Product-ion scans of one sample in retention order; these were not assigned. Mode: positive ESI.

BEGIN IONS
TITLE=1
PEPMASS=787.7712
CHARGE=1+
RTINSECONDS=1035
363.334 100
364.335 9
447.427 78
448.431 13
END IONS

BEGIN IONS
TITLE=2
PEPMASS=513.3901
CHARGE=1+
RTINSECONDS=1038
89.060 96
90.063 26
133.085 100
134.088 31
177.110 13
250.238 15
260.138 22
327.199 25
328.204 37
329.200 18
END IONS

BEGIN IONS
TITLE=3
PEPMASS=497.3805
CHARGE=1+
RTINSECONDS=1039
57.070 19
184.073 100
185.076 22
END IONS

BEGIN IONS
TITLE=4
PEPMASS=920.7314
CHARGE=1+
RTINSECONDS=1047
114.090 6
285.289 12
513.348 5
635.446 51
636.450 100
649.449 6
795.545 4
END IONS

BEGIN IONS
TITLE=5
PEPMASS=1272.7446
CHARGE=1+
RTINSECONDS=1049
635.447 88
636.450 100
637.454 9
659.284 15
660.290 14
END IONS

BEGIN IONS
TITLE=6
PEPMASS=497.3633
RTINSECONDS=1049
104.106 36
133.085 40
184.072 100
213.144 29
433.128 61
465.874 25
END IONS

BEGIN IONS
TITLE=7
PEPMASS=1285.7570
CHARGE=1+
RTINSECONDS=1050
649.463 100
650.469 14
659.284 15
END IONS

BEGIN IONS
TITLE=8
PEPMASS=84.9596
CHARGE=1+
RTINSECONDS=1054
56.965 37
84.959 100
END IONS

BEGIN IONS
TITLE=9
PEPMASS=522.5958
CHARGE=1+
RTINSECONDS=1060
104.107 2
105.110 1
184.072 12
266.102 1
311.293 7
321.133 2
337.271 1
478.334 2
490.409 2
522.595 100
END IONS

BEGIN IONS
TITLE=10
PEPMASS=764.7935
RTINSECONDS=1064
369.382 60
397.416 25
746.550 3
764.793 100
END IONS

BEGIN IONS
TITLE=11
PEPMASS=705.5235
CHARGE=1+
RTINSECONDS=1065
57.070 5
124.998 5
184.073 100
185.076 19
336.304 6
337.304 5
392.371 8
705.519 12
END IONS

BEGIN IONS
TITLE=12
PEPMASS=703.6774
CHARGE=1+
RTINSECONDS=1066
81.034 5
89.061 5
133.086 8
177.115 5
184.073 66
335.121 6
335.303 100
336.127 5
391.365 63
510.257 5
END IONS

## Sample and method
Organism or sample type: Mus musculus
Acquired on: 6545 Q-TOF LC/MS
Preparation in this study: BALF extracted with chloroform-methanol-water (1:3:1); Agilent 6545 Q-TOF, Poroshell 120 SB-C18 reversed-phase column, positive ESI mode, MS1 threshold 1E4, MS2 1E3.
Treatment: ARDS, LPS
Health: ARDS
Latitude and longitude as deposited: 40.00 N, 83.02 W
Extract: chloroform-methanol-water (1:3:1)
Material: bronchoalveolar lavage fluid
Project: Untargeted metabolomics of mice BALF (treatment of ARDS with EVs) (POS mode 1E4 1E3)
